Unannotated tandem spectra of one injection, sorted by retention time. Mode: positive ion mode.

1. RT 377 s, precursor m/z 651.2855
143.110 : 8%
184.076 : 12%
193.110 : 8%
199.164 : 8%
205.086 : 9%
207.118 : 8%
209.111 : 8%
337.104 : 100%
338.102 : 16%
365.147 : 9%
470.773 : 8%
504.828 : 8%
517.292 : 15%
625.891 : 9%

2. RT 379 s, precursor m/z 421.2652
109.102 : 6%
141.113 : 6%
142.115 : 4%
197.018 : 3%
228.204 : 4%
239.145 : 4%
260.119 : 4%
265.062 : 4%
281.141 : 4%
341.266 : 100%
342.268 : 29%
343.270 : 4%
395.305 : 3%
407.327 : 5%

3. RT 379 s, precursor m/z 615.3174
160.983 : 10%
161.099 : 11%
183.144 : 10%
227.198 : 17%
245.153 : 9%
273.187 : 9%
337.103 : 100%
338.110 : 27%
339.099 : 13%
595.412 : 10%
596.418 : 10%
598.237 : 10%
612.458 : 16%
613.400 : 13%

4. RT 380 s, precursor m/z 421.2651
97.102 : 5%
123.120 : 5%
125.063 : 6%
141.112 : 11%
169.108 : 5%
175.097 : 5%
192.106 : 5%
227.203 : 5%
341.266 : 100%
341.338 : 6%
342.270 : 20%
392.203 : 5%
407.336 : 6%
419.278 : 9%

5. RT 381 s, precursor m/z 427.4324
97.065 : 3%
133.083 : 3%
165.170 : 3%
167.105 : 3%
197.227 : 3%
233.123 : 4%
287.278 : 3%
324.251 : 3%
324.324 : 100%
325.328 : 14%
326.337 : 6%
353.204 : 3%
371.167 : 4%
425.244 : 5%

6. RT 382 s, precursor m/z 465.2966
100.987 : 7%
147.115 : 6%
152.140 : 7%
189.029 : 6%
203.177 : 7%
227.091 : 7%
239.133 : 11%
334.129 : 7%
385.291 : 100%
386.297 : 24%
387.296 : 11%
442.325 : 8%
462.129 : 7%
463.271 : 8%

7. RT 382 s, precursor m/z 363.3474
100.995 : 18%
105.033 : 43%
106.038 : 28%
127.148 : 19%
163.075 : 100%
164.079 : 46%
195.124 : 52%
196.126 : 18%
205.120 : 18%
233.074 : 19%
241.222 : 19%
243.097 : 49%
244.109 : 19%
280.158 : 19%

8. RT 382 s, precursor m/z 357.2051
91.055 : 16%
105.034 : 46%
111.976 : 8%
115.941 : 8%
119.048 : 15%
120.051 : 7%
163.076 : 100%
173.132 : 8%
177.090 : 12%
188.054 : 7%
227.136 : 7%
324.325 : 7%
325.283 : 8%
333.297 : 8%

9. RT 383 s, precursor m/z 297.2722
121.098 : 4%
141.127 : 16%
149.131 : 4%
169.129 : 4%
169.160 : 21%
170.159 : 7%
183.139 : 100%
184.141 : 14%
233.222 : 6%
251.237 : 75%
252.238 : 9%
261.220 : 4%
279.231 : 15%
280.241 : 4%

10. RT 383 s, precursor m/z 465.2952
105.065 : 5%
197.132 : 6%
232.201 : 5%
234.150 : 6%
313.187 : 5%
329.179 : 7%
383.160 : 6%
385.159 : 6%
385.292 : 100%
386.295 : 33%
392.089 : 6%
402.341 : 6%
445.114 : 6%
463.308 : 11%

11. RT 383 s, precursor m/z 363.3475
95.087 : 22%
105.032 : 35%
106.034 : 22%
107.070 : 26%
115.054 : 26%
133.087 : 45%
163.075 : 100%
164.079 : 81%
196.123 : 22%
243.097 : 49%
260.132 : 28%
275.192 : 27%
277.012 : 23%
361.198 : 23%

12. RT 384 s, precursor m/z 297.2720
121.101 : 29%
135.080 : 17%
135.115 : 20%
149.134 : 20%
153.126 : 100%
161.095 : 17%
169.160 : 31%
183.138 : 84%
184.139 : 22%
233.227 : 20%
251.236 : 92%
252.238 : 21%
261.223 : 32%
279.229 : 84%

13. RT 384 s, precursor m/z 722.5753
187.072 : 25%
210.117 : 25%
251.193 : 25%
279.161 : 34%
295.690 : 32%
338.106 : 27%
365.134 : 70%
366.134 : 30%
368.372 : 27%
379.153 : 85%
380.154 : 33%
417.119 : 26%
705.478 : 100%
706.494 : 27%

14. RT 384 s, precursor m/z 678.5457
124.080 : 6%
170.084 : 6%
177.113 : 6%
199.119 : 6%
232.128 : 7%
282.125 : 6%
337.102 : 96%
338.107 : 21%
365.136 : 100%
366.137 : 45%
366.737 : 6%
380.150 : 8%
661.448 : 14%
662.457 : 10%

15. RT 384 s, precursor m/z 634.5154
111.117 : 9%
127.113 : 9%
155.101 : 12%
266.121 : 9%
291.120 : 10%
299.243 : 9%
319.228 : 17%
328.245 : 10%
337.106 : 100%
338.107 : 31%
491.278 : 13%
617.425 : 30%
618.429 : 11%
619.430 : 13%

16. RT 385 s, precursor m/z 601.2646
133.084 : 20%
177.118 : 14%
261.111 : 42%
265.161 : 13%
299.735 : 12%
301.718 : 13%
316.293 : 12%
317.697 : 15%
335.212 : 13%
343.268 : 17%
365.136 : 100%
394.139 : 12%
586.377 : 12%
594.918 : 17%

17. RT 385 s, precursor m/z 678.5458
94.005 : 5%
295.694 : 4%
335.253 : 5%
337.105 : 56%
338.107 : 17%
363.249 : 5%
365.134 : 100%
366.139 : 20%
367.137 : 8%
379.153 : 8%
415.245 : 6%
661.454 : 11%
662.448 : 5%
675.294 : 6%

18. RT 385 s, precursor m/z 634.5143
121.065 : 27%
131.073 : 17%
133.086 : 28%
235.814 : 21%
287.181 : 18%
291.228 : 17%
335.274 : 27%
337.104 : 72%
441.268 : 20%
458.695 : 18%
491.276 : 26%
530.637 : 18%
617.425 : 100%
618.429 : 84%

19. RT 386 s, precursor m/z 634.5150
119.086 : 21%
131.068 : 21%
133.086 : 28%
155.097 : 23%
177.112 : 63%
188.101 : 19%
247.208 : 29%
265.162 : 20%
296.696 : 24%
309.193 : 29%
337.109 : 37%
456.334 : 20%
617.422 : 100%
618.427 : 54%

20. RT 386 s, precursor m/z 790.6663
109.108 : 34%
129.066 : 29%
133.090 : 26%
143.115 : 26%
398.105 : 29%
458.252 : 29%
481.315 : 27%
493.898 : 28%
536.599 : 33%
590.709 : 27%
773.560 : 61%
787.462 : 29%
788.449 : 30%
788.569 : 100%

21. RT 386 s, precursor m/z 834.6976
101.071 : 72%
143.084 : 78%
161.114 : 81%
234.089 : 69%
276.966 : 69%
300.214 : 67%
316.147 : 75%
394.218 : 67%
655.329 : 67%
748.328 : 69%
815.577 : 100%
818.625 : 86%
831.506 : 72%
832.603 : 75%

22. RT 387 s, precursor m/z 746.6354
93.072 : 33%
133.088 : 31%
147.089 : 35%
183.214 : 38%
255.160 : 31%
309.213 : 32%
332.183 : 31%
427.107 : 31%
519.837 : 31%
577.384 : 33%
675.434 : 31%
729.546 : 100%
730.529 : 60%
744.543 : 100%

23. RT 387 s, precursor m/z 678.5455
91.055 : 4%
141.070 : 4%
150.104 : 4%
163.079 : 4%
173.095 : 4%
337.104 : 54%
338.108 : 11%
365.136 : 100%
366.139 : 15%
367.129 : 5%
436.685 : 4%
541.278 : 4%
567.257 : 4%
661.450 : 5%

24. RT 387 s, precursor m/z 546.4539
91.053 : 15%
133.085 : 25%
177.110 : 19%
247.206 : 15%
291.231 : 16%
335.252 : 17%
337.105 : 30%
338.109 : 16%
339.110 : 14%
403.230 : 57%
447.248 : 11%
516.320 : 13%
529.373 : 100%
530.375 : 52%

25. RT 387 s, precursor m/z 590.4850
121.063 : 24%
131.068 : 32%
133.085 : 100%
137.137 : 24%
150.070 : 25%
177.109 : 50%
189.089 : 23%
221.139 : 57%
291.234 : 23%
292.236 : 25%
295.202 : 24%
573.401 : 96%
574.404 : 55%
588.387 : 25%

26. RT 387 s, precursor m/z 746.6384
143.084 : 21%
177.124 : 24%
287.110 : 24%
309.196 : 31%
375.293 : 21%
444.980 : 22%
509.405 : 22%
692.469 : 23%
726.612 : 23%
728.520 : 36%
729.534 : 43%
730.539 : 32%
731.538 : 36%
744.552 : 100%

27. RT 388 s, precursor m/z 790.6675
106.036 : 28%
221.139 : 38%
284.177 : 22%
401.213 : 23%
495.389 : 23%
541.927 : 28%
627.838 : 23%
641.200 : 22%
702.430 : 23%
702.741 : 28%
753.756 : 23%
773.560 : 51%
788.005 : 22%
788.581 : 100%

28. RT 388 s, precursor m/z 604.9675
177.108 : 10%
221.140 : 11%
243.100 : 9%
261.110 : 10%
365.134 : 56%
366.140 : 21%
593.913 : 11%
596.383 : 9%
601.199 : 40%
602.209 : 100%
602.429 : 50%
602.927 : 75%
603.208 : 22%
603.438 : 17%

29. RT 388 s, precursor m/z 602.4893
135.091 : 12%
233.078 : 68%
261.108 : 34%
365.135 : 100%
366.140 : 29%
381.095 : 44%
382.099 : 12%
391.200 : 13%
525.178 : 10%
594.923 : 15%
598.904 : 14%
600.373 : 18%
600.463 : 15%
600.885 : 46%

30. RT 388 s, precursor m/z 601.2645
105.033 : 21%
133.087 : 45%
177.109 : 35%
221.144 : 19%
233.083 : 32%
254.141 : 21%
261.110 : 55%
315.292 : 22%
342.757 : 20%
365.137 : 100%
366.138 : 18%
502.808 : 36%
593.917 : 33%
594.413 : 25%

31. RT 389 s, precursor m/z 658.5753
117.094 : 16%
163.078 : 20%
164.081 : 29%
177.109 : 19%
221.137 : 27%
365.134 : 100%
366.140 : 19%
442.538 : 15%
453.328 : 15%
522.236 : 14%
626.387 : 23%
641.483 : 50%
642.490 : 23%
656.489 : 36%

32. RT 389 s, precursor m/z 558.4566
133.087 : 54%
144.073 : 35%
177.111 : 28%
261.110 : 49%
353.197 : 24%
541.365 : 23%
549.890 : 100%
550.395 : 93%
550.885 : 27%
552.371 : 32%
554.875 : 34%
555.893 : 30%
556.352 : 83%
556.851 : 62%

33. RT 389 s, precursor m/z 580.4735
105.035 : 19%
133.084 : 9%
149.061 : 50%
163.075 : 100%
193.086 : 24%
221.114 : 11%
341.103 : 42%
342.110 : 11%
399.135 : 15%
571.898 : 14%
572.397 : 11%
577.422 : 12%
578.356 : 16%
578.877 : 12%

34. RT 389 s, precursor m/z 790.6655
177.110 : 37%
208.081 : 37%
221.137 : 58%
283.175 : 49%
295.267 : 37%
314.269 : 42%
484.571 : 42%
569.210 : 38%
591.357 : 48%
599.303 : 40%
637.746 : 38%
773.571 : 100%
774.564 : 78%
788.575 : 57%

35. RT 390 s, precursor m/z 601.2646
105.031 : 20%
133.086 : 20%
144.075 : 16%
163.076 : 28%
177.116 : 19%
233.080 : 25%
261.108 : 23%
315.287 : 22%
342.100 : 16%
365.136 : 100%
366.141 : 15%
381.098 : 21%
593.917 : 26%
594.412 : 34%

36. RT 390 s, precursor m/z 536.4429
117.089 : 25%
133.084 : 56%
155.094 : 16%
177.117 : 31%
221.136 : 16%
351.876 : 18%
365.144 : 17%
527.880 : 100%
528.381 : 59%
530.354 : 51%
530.846 : 22%
533.348 : 21%
534.331 : 22%
534.847 : 26%

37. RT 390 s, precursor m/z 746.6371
109.031 : 19%
131.070 : 19%
166.086 : 21%
276.149 : 18%
295.700 : 20%
328.158 : 20%
431.275 : 23%
484.375 : 23%
548.361 : 18%
549.335 : 19%
729.534 : 100%
730.536 : 21%
731.542 : 26%
744.535 : 50%

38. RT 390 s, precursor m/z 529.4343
133.087 : 46%
295.718 : 22%
327.201 : 21%
451.363 : 35%
511.417 : 26%
520.869 : 76%
521.366 : 32%
523.349 : 21%
523.848 : 22%
526.431 : 100%
526.696 : 20%
527.337 : 22%
527.435 : 68%
527.875 : 91%

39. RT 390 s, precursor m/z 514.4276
124.081 : 11%
133.085 : 12%
177.112 : 10%
265.164 : 14%
406.251 : 15%
414.759 : 11%
505.862 : 100%
506.365 : 44%
506.866 : 11%
508.335 : 57%
508.849 : 20%
510.843 : 8%
512.327 : 35%
512.822 : 12%

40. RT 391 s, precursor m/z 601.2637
105.032 : 38%
133.086 : 24%
149.060 : 23%
221.138 : 19%
233.078 : 18%
261.107 : 37%
265.165 : 17%
342.105 : 16%
365.137 : 100%
415.247 : 17%
502.816 : 34%
593.919 : 38%
594.411 : 38%
596.395 : 21%

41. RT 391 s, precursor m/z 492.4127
102.067 : 10%
134.087 : 10%
321.253 : 10%
392.742 : 11%
395.223 : 10%
483.850 : 100%
484.349 : 41%
484.850 : 12%
486.324 : 43%
486.829 : 16%
487.333 : 9%
489.375 : 8%
490.318 : 19%
490.810 : 9%

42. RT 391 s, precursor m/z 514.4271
107.082 : 21%
133.085 : 51%
415.266 : 23%
417.737 : 45%
432.316 : 23%
505.867 : 100%
506.366 : 71%
506.862 : 57%
507.373 : 20%
508.339 : 37%
508.838 : 23%
512.325 : 36%
512.341 : 37%
512.826 : 32%

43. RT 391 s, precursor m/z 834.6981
149.060 : 27%
183.213 : 27%
266.170 : 28%
315.291 : 48%
371.151 : 33%
489.911 : 27%
599.313 : 37%
646.320 : 30%
646.917 : 30%
682.807 : 31%
797.548 : 33%
817.583 : 100%
819.590 : 37%
832.586 : 43%

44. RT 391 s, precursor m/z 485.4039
133.083 : 43%
134.089 : 28%
177.113 : 31%
283.177 : 30%
392.749 : 46%
465.376 : 35%
476.844 : 100%
477.345 : 64%
479.319 : 45%
479.817 : 26%
482.296 : 30%
482.403 : 57%
483.414 : 50%
483.850 : 75%

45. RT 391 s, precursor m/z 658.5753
133.085 : 76%
177.112 : 37%
221.140 : 36%
265.163 : 43%
271.257 : 46%
315.290 : 100%
337.095 : 47%
365.134 : 47%
575.279 : 31%
626.395 : 44%
639.450 : 83%
641.481 : 98%
642.479 : 58%
656.497 : 72%

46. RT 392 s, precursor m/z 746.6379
89.063 : 31%
117.090 : 42%
118.055 : 29%
133.088 : 48%
205.137 : 27%
221.137 : 30%
265.161 : 61%
271.265 : 26%
509.754 : 26%
547.332 : 37%
629.373 : 29%
663.299 : 28%
729.533 : 100%
730.536 : 60%

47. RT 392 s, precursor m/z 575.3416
105.032 : 39%
142.941 : 21%
149.061 : 29%
163.077 : 100%
193.084 : 26%
261.112 : 23%
281.151 : 19%
337.106 : 80%
338.107 : 34%
365.137 : 37%
494.303 : 23%
495.318 : 21%
572.454 : 21%
573.396 : 66%

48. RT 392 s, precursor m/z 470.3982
133.085 : 13%
177.111 : 11%
362.732 : 10%
370.732 : 19%
371.237 : 17%
373.211 : 17%
373.713 : 15%
452.375 : 12%
461.837 : 100%
462.340 : 38%
464.316 : 30%
464.811 : 20%
468.318 : 11%
468.394 : 15%

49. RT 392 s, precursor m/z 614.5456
113.132 : 15%
133.086 : 63%
166.096 : 16%
177.113 : 21%
221.137 : 25%
337.103 : 31%
415.249 : 17%
447.370 : 22%
525.343 : 18%
568.385 : 16%
595.440 : 22%
597.456 : 100%
598.458 : 39%
612.470 : 32%

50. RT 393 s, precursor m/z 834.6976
109.067 : 14%
133.090 : 18%
175.093 : 15%
309.197 : 23%
315.285 : 23%
397.252 : 14%
589.806 : 17%
607.287 : 15%
730.342 : 14%
801.534 : 14%
817.585 : 100%
818.592 : 39%
819.606 : 33%
832.596 : 18%

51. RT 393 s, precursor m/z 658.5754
133.086 : 20%
177.110 : 23%
221.138 : 13%
265.157 : 10%
271.263 : 16%
315.290 : 13%
365.130 : 15%
598.466 : 10%
638.399 : 9%
641.483 : 100%
642.485 : 30%
643.485 : 13%
656.013 : 11%
656.483 : 16%

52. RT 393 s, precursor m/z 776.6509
133.086 : 43%
177.114 : 30%
205.148 : 20%
221.141 : 24%
257.247 : 38%
265.161 : 25%
371.227 : 19%
441.265 : 20%
591.349 : 21%
759.544 : 100%
760.561 : 20%
761.559 : 24%
773.565 : 97%
774.570 : 21%

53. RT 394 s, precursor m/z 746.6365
117.089 : 10%
127.145 : 13%
133.087 : 43%
177.112 : 32%
221.139 : 21%
271.260 : 27%
315.283 : 16%
445.438 : 10%
547.335 : 16%
729.532 : 100%
730.540 : 58%
731.536 : 16%
743.428 : 9%
744.560 : 10%

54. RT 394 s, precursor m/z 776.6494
133.084 : 44%
161.116 : 23%
177.112 : 34%
221.139 : 27%
257.248 : 35%
271.262 : 36%
309.196 : 22%
316.301 : 25%
353.224 : 22%
591.359 : 31%
759.553 : 100%
760.549 : 62%
773.567 : 51%
774.563 : 78%

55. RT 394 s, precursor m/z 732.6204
133.086 : 57%
177.114 : 42%
221.138 : 18%
257.248 : 25%
301.271 : 25%
315.292 : 20%
355.215 : 17%
416.058 : 17%
441.271 : 22%
715.518 : 66%
716.523 : 100%
717.519 : 21%
729.533 : 70%
730.546 : 43%

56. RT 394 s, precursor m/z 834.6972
91.065 : 22%
117.091 : 22%
133.087 : 56%
134.102 : 21%
175.079 : 22%
224.158 : 22%
274.981 : 24%
407.302 : 23%
426.236 : 22%
576.379 : 24%
817.587 : 100%
818.588 : 82%
831.527 : 30%
832.630 : 30%

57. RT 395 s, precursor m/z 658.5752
133.085 : 30%
177.110 : 27%
199.119 : 17%
309.198 : 29%
365.131 : 21%
459.285 : 42%
538.337 : 19%
543.383 : 34%
561.401 : 71%
641.478 : 100%
642.488 : 36%
643.482 : 32%
653.382 : 20%
656.495 : 45%

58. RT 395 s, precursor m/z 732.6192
133.088 : 56%
177.113 : 66%
243.134 : 24%
265.161 : 27%
276.751 : 29%
309.190 : 39%
353.215 : 41%
416.069 : 28%
434.249 : 24%
642.479 : 27%
715.515 : 83%
716.535 : 28%
729.544 : 100%
730.544 : 31%

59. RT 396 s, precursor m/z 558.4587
105.033 : 11%
133.086 : 27%
177.111 : 31%
183.209 : 12%
221.138 : 14%
290.174 : 13%
461.258 : 20%
538.339 : 13%
549.890 : 100%
550.388 : 71%
550.894 : 38%
552.365 : 26%
552.875 : 15%
556.435 : 16%

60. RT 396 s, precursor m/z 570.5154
133.086 : 26%
177.112 : 22%
199.129 : 15%
227.233 : 11%
243.148 : 11%
265.161 : 10%
309.185 : 17%
371.228 : 42%
372.237 : 12%
538.343 : 10%
538.842 : 15%
549.335 : 18%
553.429 : 100%
554.434 : 23%

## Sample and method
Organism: Homo sapiens
Mass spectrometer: maXis
Preparation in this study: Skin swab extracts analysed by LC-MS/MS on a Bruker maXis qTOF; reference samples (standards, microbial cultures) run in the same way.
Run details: material: skin swab
Data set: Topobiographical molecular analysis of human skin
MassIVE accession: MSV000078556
